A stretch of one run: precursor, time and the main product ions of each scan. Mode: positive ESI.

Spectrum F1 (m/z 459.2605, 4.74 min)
157.068: 29%
159.116: 37%
174.120: 39%
209.148: 46%
213.114: 37%
227.127: 36%
228.127: 43%
245.136: 50%
249.089: 33%
253.142: 100%
271.157: 46%
425.240: 35%
441.241: 32%
443.270: 54%

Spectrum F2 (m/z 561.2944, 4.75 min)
139.111: 69%
189.114: 60%
207.142: 52%
227.099: 49%
227.129: 88%
373.185: 82%
387.202: 48%
415.230: 100%
417.231: 52%
423.237: 73%
525.274: 57%
543.276: 80%
559.282: 70%
559.328: 82%

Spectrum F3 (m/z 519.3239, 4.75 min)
173.094: 18%
177.128: 19%
207.124: 18%
255.100: 20%
275.162: 37%
297.198: 18%
319.169: 23%
329.173: 19%
467.298: 19%
481.314: 18%
486.465: 17%
503.324: 22%
517.273: 18%
519.327: 100%

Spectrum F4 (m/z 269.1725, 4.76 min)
93.071: 76%
96.087: 32%
121.106: 32%
133.101: 38%
155.103: 39%
159.126: 41%
169.054: 43%
213.050: 34%
223.127: 100%
251.173: 41%
251.199: 38%
252.175: 43%
253.177: 34%
267.154: 41%

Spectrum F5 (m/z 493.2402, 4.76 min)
151.116: 12%
185.074: 10%
207.103: 12%
217.192: 20%
227.122: 10%
281.170: 12%
307.168: 11%
335.193: 12%
411.291: 10%
429.173: 10%
473.348: 13%
491.257: 23%
491.299: 16%
493.238: 100%

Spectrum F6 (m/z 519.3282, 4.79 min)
95.086: 10%
145.031: 15%
155.102: 11%
191.106: 11%
203.103: 12%
267.202: 10%
291.151: 14%
322.218: 10%
331.170: 11%
339.235: 11%
363.213: 11%
368.184: 11%
517.298: 15%
519.324: 100%

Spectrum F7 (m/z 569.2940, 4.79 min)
99.083: 21%
123.042: 26%
211.093: 26%
228.129: 25%
369.239: 27%
381.190: 20%
395.205: 21%
551.333: 20%
566.381: 20%
567.270: 22%
567.305: 20%
567.316: 20%
567.337: 30%
569.291: 100%

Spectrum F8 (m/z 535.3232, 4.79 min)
144.111: 15%
184.075: 36%
185.079: 36%
245.134: 16%
349.197: 14%
351.214: 15%
387.224: 21%
423.756: 15%
431.229: 15%
500.296: 16%
518.321: 34%
533.301: 44%
533.377: 16%
535.320: 100%

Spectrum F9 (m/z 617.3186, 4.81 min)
189.107: 55%
207.135: 41%
227.127: 48%
228.133: 36%
241.144: 39%
306.099: 35%
397.228: 55%
401.213: 66%
411.203: 53%
413.217: 36%
429.200: 45%
438.279: 35%
581.296: 100%
615.353: 45%

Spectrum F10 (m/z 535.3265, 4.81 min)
127.075: 33%
175.116: 33%
184.074: 43%
245.136: 27%
275.207: 40%
281.180: 38%
333.163: 36%
345.201: 26%
369.239: 35%
514.253: 30%
515.325: 38%
516.311: 35%
533.305: 99%
535.323: 100%

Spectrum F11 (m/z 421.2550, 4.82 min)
97.102: 31%
107.088: 22%
173.028: 33%
173.153: 25%
175.116: 24%
300.159: 31%
315.196: 28%
386.241: 23%
404.246: 28%
404.294: 34%
419.209: 34%
419.243: 54%
419.273: 35%
421.253: 100%

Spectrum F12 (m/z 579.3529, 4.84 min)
125.096: 23%
227.123: 23%
267.156: 21%
269.143: 29%
333.205: 25%
335.218: 100%
337.200: 24%
403.230: 22%
463.271: 22%
521.309: 25%
558.294: 25%
576.325: 23%
577.334: 46%
579.346: 97%

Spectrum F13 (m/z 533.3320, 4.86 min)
157.086: 38%
184.074: 36%
189.112: 48%
227.130: 58%
345.235: 40%
355.212: 61%
373.224: 100%
387.240: 50%
388.248: 47%
498.315: 43%
515.310: 64%
515.328: 40%
515.336: 56%
531.326: 39%

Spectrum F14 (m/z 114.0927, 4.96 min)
96.081: 18%
114.091: 100%

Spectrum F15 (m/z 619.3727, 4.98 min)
171.105: 26%
189.117: 36%
215.127: 33%
227.129: 20%
245.140: 21%
387.242: 22%
413.256: 23%
415.239: 35%
459.261: 21%
583.350: 65%
584.361: 24%
601.370: 53%
617.358: 45%
619.373: 100%

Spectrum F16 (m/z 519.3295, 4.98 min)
109.061: 49%
196.128: 54%
251.122: 48%
261.108: 76%
299.106: 43%
314.131: 43%
333.164: 43%
403.162: 45%
414.240: 43%
437.286: 43%
463.268: 45%
517.277: 72%
517.321: 100%
519.326: 99%

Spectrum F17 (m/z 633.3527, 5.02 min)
171.103: 69%
189.111: 99%
227.129: 94%
245.139: 76%
387.240: 97%
399.233: 68%
415.230: 62%
429.234: 51%
445.247: 50%
446.247: 53%
453.237: 52%
595.346: 100%
613.360: 67%
631.342: 87%

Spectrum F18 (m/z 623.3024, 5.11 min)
169.085: 7%
209.081: 16%
249.136: 7%
295.196: 9%
325.240: 7%
435.198: 8%
437.214: 7%
438.199: 10%
448.260: 8%
575.304: 7%
620.392: 9%
621.346: 15%
621.393: 9%
623.300: 100%

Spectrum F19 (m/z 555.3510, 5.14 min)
85.067: 33%
97.101: 45%
125.102: 33%
159.086: 33%
162.099: 36%
227.130: 71%
237.107: 33%
357.202: 39%
367.221: 36%
399.231: 36%
519.327: 37%
521.354: 35%
553.332: 34%
555.359: 100%

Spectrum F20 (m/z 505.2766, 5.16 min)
111.079: 17%
183.100: 19%
233.082: 17%
265.139: 16%
275.201: 26%
277.140: 21%
317.174: 64%
318.175: 39%
335.213: 22%
347.178: 28%
485.282: 22%
502.304: 16%
503.332: 41%
505.275: 100%

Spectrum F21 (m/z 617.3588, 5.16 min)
171.101: 47%
189.118: 67%
227.127: 79%
411.245: 87%
415.233: 54%
429.252: 50%
430.249: 35%
443.222: 45%
581.323: 66%
582.303: 35%
582.341: 51%
599.339: 100%
615.350: 43%
617.360: 83%

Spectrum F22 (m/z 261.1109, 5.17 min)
95.105: 28%
96.083: 33%
98.068: 20%
109.105: 23%
135.077: 20%
145.098: 13%
169.108: 14%
175.101: 25%
219.065: 15%
227.167: 14%
227.234: 17%
243.165: 30%
245.072: 17%
261.109: 100%

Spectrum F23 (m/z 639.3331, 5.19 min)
125.092: 35%
224.166: 65%
307.185: 40%
320.149: 34%
413.271: 33%
435.264: 33%
453.220: 31%
455.234: 31%
471.193: 38%
539.297: 31%
636.309: 39%
637.250: 40%
637.346: 58%
639.332: 100%

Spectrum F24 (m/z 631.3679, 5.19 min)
93.060: 35%
125.097: 38%
209.119: 40%
227.129: 100%
283.154: 38%
369.227: 93%
387.237: 45%
388.272: 41%
453.255: 38%
553.171: 34%
595.352: 79%
613.341: 72%
613.349: 37%
629.398: 47%

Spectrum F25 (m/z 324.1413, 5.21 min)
109.101: 14%
123.119: 19%
151.114: 15%
171.106: 16%
180.110: 22%
199.118: 19%
238.121: 18%
263.088: 16%
277.143: 17%
277.181: 20%
278.143: 19%
305.220: 17%
309.206: 15%
324.142: 100%

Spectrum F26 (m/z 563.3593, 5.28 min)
190.120: 40%
224.138: 32%
227.129: 30%
307.100: 31%
363.215: 52%
447.271: 33%
477.302: 30%
505.314: 35%
506.194: 30%
517.349: 49%
527.314: 30%
543.324: 29%
545.339: 33%
561.345: 100%

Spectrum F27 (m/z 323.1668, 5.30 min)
101.061: 26%
107.090: 22%
169.087: 23%
176.083: 23%
179.154: 25%
183.085: 22%
187.073: 30%
189.092: 29%
231.193: 37%
250.096: 28%
261.185: 29%
321.167: 39%
321.658: 23%
323.166: 100%

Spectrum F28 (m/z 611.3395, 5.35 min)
91.056: 17%
109.103: 27%
208.100: 18%
221.122: 19%
315.173: 21%
323.177: 19%
367.246: 17%
409.215: 20%
415.245: 23%
418.241: 17%
423.226: 31%
597.323: 28%
609.369: 23%
611.337: 100%

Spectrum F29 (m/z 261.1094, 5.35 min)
91.058: 15%
95.047: 16%
113.095: 18%
119.046: 16%
131.087: 22%
162.107: 18%
191.140: 14%
203.140: 18%
209.161: 18%
227.069: 13%
242.216: 16%
261.109: 100%

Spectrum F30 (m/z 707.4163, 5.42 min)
105.040: 7%
149.061: 100%
150.061: 19%
184.075: 19%
189.163: 7%
227.130: 13%
315.125: 23%
315.174: 8%
316.130: 8%
337.107: 10%
392.210: 7%
393.224: 7%
428.064: 7%
705.434: 15%

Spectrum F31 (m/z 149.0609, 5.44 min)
105.034: 15%
149.060: 100%

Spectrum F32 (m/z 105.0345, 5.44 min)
104.687: 19%
104.839: 8%
105.035: 100%
105.069: 19%

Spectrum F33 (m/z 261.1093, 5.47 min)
99.080: 22%
101.061: 18%
109.103: 21%
111.078: 17%
125.095: 22%
151.072: 18%
165.124: 23%
172.116: 13%
179.144: 16%
183.067: 21%
204.183: 14%
225.153: 18%
225.189: 20%
261.112: 100%

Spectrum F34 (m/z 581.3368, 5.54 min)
159.114: 18%
195.102: 23%
227.126: 21%
245.135: 25%
266.146: 21%
305.156: 19%
354.261: 17%
369.218: 18%
375.258: 20%
403.242: 17%
453.338: 17%
578.340: 19%
579.354: 46%
581.330: 100%

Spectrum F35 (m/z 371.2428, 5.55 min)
97.103: 22%
137.120: 28%
189.121: 24%
199.028: 19%
201.045: 21%
203.117: 23%
205.086: 22%
228.135: 22%
229.138: 21%
268.263: 19%
335.254: 19%
353.249: 21%
369.249: 28%
371.242: 100%

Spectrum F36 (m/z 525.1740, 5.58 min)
97.105: 15%
133.104: 13%
149.137: 24%
153.090: 18%
167.109: 17%
239.137: 13%
239.158: 15%
263.202: 13%
267.163: 13%
287.155: 14%
306.107: 15%
395.285: 13%
473.358: 15%
525.173: 100%

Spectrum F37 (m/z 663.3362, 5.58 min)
179.183: 8%
185.136: 9%
211.095: 9%
227.132: 12%
249.107: 12%
275.201: 10%
437.207: 9%
475.231: 9%
477.249: 9%
478.260: 9%
626.366: 11%
661.387: 14%
661.476: 9%
663.337: 100%

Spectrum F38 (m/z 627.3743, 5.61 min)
188.129: 22%
189.117: 34%
227.127: 100%
397.222: 25%
415.233: 76%
417.228: 23%
421.268: 24%
423.250: 25%
423.331: 28%
439.268: 68%
591.343: 36%
609.373: 34%
624.345: 33%
625.345: 41%

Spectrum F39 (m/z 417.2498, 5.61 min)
97.064: 66%
111.084: 75%
140.119: 70%
173.120: 68%
203.112: 60%
227.131: 75%
274.040: 79%
318.658: 72%
369.244: 60%
381.320: 62%
383.274: 64%
399.241: 100%
415.245: 62%
417.253: 87%

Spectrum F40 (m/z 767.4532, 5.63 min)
227.123: 24%
231.096: 20%
245.140: 18%
255.020: 18%
335.216: 26%
373.204: 19%
503.228: 20%
511.346: 26%
512.335: 44%
579.361: 35%
752.409: 23%
765.323: 32%
765.439: 24%
767.460: 100%

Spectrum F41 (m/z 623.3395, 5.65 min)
148.122: 21%
181.156: 19%
209.117: 26%
213.122: 23%
235.136: 20%
350.165: 21%
415.238: 24%
435.247: 21%
563.391: 21%
605.407: 23%
621.322: 56%
621.360: 67%
621.396: 34%
623.338: 100%

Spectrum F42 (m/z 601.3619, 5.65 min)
125.096: 31%
179.111: 31%
189.111: 32%
227.127: 100%
249.127: 35%
265.140: 32%
331.113: 33%
397.215: 67%
413.258: 44%
415.232: 39%
569.323: 37%
583.348: 50%
585.332: 47%
599.357: 66%

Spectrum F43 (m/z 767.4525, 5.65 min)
175.104: 20%
192.116: 18%
195.103: 17%
227.130: 29%
282.216: 23%
369.188: 20%
419.256: 18%
440.247: 18%
486.250: 17%
547.327: 18%
679.414: 17%
764.374: 27%
765.436: 33%
767.450: 100%

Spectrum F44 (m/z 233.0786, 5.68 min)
101.025: 22%
101.063: 11%
141.094: 15%
197.136: 20%
217.107: 8%
221.083: 10%
233.081: 100%

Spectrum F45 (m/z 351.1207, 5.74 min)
91.050: 13%
107.086: 16%
211.130: 17%
227.120: 14%
235.109: 16%
259.148: 15%
275.125: 14%
277.196: 13%
279.196: 13%
289.173: 13%
305.176: 15%
331.188: 15%
349.154: 16%
351.121: 100%

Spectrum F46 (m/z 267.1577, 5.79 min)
107.084: 22%
116.993: 22%
123.109: 21%
127.078: 28%
155.046: 18%
155.142: 15%
179.114: 24%
209.135: 16%
223.208: 22%
233.196: 18%
236.097: 18%
245.113: 22%
251.208: 44%
267.155: 100%

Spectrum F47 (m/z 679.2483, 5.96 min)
185.133: 19%
195.115: 19%
304.234: 22%
337.105: 65%
338.112: 40%
358.305: 18%
365.134: 100%
366.153: 27%
390.268: 19%
424.215: 19%
475.315: 20%
493.318: 20%
676.378: 28%
677.405: 39%

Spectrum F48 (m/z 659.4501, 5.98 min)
155.143: 36%
159.090: 37%
260.185: 33%
274.125: 35%
305.188: 35%
409.227: 34%
435.328: 36%
543.296: 36%
605.413: 38%
623.435: 100%
641.399: 42%
641.441: 52%
657.405: 52%
659.454: 36%

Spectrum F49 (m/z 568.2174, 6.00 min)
105.034: 18%
109.068: 21%
149.061: 95%
189.117: 18%
191.140: 18%
193.087: 87%
194.092: 23%
277.217: 17%
279.150: 18%
341.102: 100%
565.297: 22%
566.335: 18%
566.367: 19%
568.222: 20%

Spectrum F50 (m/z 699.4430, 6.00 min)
127.112: 9%
165.090: 8%
241.194: 9%
275.271: 11%
281.133: 9%
344.209: 9%
369.196: 9%
415.261: 11%
512.354: 12%
537.199: 9%
679.416: 14%
696.467: 9%
697.411: 18%
699.444: 100%

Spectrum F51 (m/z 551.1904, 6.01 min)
105.032: 9%
119.094: 9%
149.060: 100%
150.064: 31%
172.144: 9%
193.085: 71%
193.157: 8%
229.126: 10%
269.137: 7%
313.224: 9%
341.102: 25%
535.318: 13%
538.367: 8%
549.380: 12%

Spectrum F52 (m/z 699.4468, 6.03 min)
133.104: 35%
141.090: 30%
155.144: 26%
174.120: 30%
374.209: 28%
382.238: 27%
478.221: 34%
495.330: 26%
505.742: 26%
527.212: 28%
681.460: 35%
696.439: 51%
697.430: 46%
699.448: 100%

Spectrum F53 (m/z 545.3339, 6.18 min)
122.978: 64%
131.062: 72%
133.085: 100%
213.111: 67%
237.227: 58%
249.164: 56%
274.122: 59%
337.228: 64%
355.247: 69%
357.223: 67%
383.203: 58%
431.278: 61%
507.376: 67%
527.325: 67%

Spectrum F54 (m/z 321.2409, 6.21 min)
97.069: 16%
111.052: 15%
169.051: 12%
175.154: 17%
206.094: 12%
219.210: 15%
263.220: 13%
271.084: 13%
281.143: 13%
303.183: 11%
310.102: 13%
319.226: 11%
319.287: 12%
321.238: 100%

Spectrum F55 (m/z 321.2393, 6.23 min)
139.116: 17%
203.094: 14%
209.110: 12%
248.156: 14%
281.255: 17%
284.204: 14%
301.176: 16%
303.132: 18%
303.156: 14%
303.182: 34%
304.179: 16%
305.174: 12%
305.226: 12%
321.238: 100%

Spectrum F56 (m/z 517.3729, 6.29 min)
99.081: 37%
177.111: 32%
227.127: 68%
231.171: 32%
245.137: 52%
311.263: 34%
329.274: 36%
352.737: 37%
481.359: 46%
482.424: 33%
513.086: 32%
515.337: 48%
515.497: 35%
517.378: 100%

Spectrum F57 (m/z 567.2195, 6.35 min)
163.077: 10%
167.101: 14%
189.042: 9%
193.122: 10%
268.165: 12%
309.327: 9%
347.116: 21%
433.275: 11%
439.232: 8%
445.192: 8%
446.187: 10%
542.264: 9%
565.364: 9%
567.217: 100%

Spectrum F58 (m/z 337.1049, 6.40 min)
173.138: 21%
179.100: 16%
180.063: 25%
193.160: 28%
207.110: 29%
291.192: 35%
293.244: 17%
311.140: 28%
319.190: 20%
319.283: 21%
331.087: 16%
335.227: 24%
335.313: 19%
337.106: 100%

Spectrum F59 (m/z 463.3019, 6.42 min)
125.098: 9%
132.071: 8%
143.106: 7%
148.041: 7%
177.113: 13%
195.116: 8%
199.089: 8%
249.188: 7%
293.220: 9%
347.244: 8%
351.226: 8%
404.699: 8%
461.201: 8%
463.300: 100%

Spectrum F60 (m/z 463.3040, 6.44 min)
97.102: 10%
115.075: 9%
148.042: 10%
163.156: 9%
203.173: 9%
235.167: 9%
283.173: 16%
293.179: 9%
363.230: 9%
413.310: 9%
429.312: 10%
446.313: 9%
461.287: 12%
463.302: 100%

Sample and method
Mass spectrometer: maXis
Run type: blank
Method: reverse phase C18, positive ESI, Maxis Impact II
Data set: Lululemon clothes study
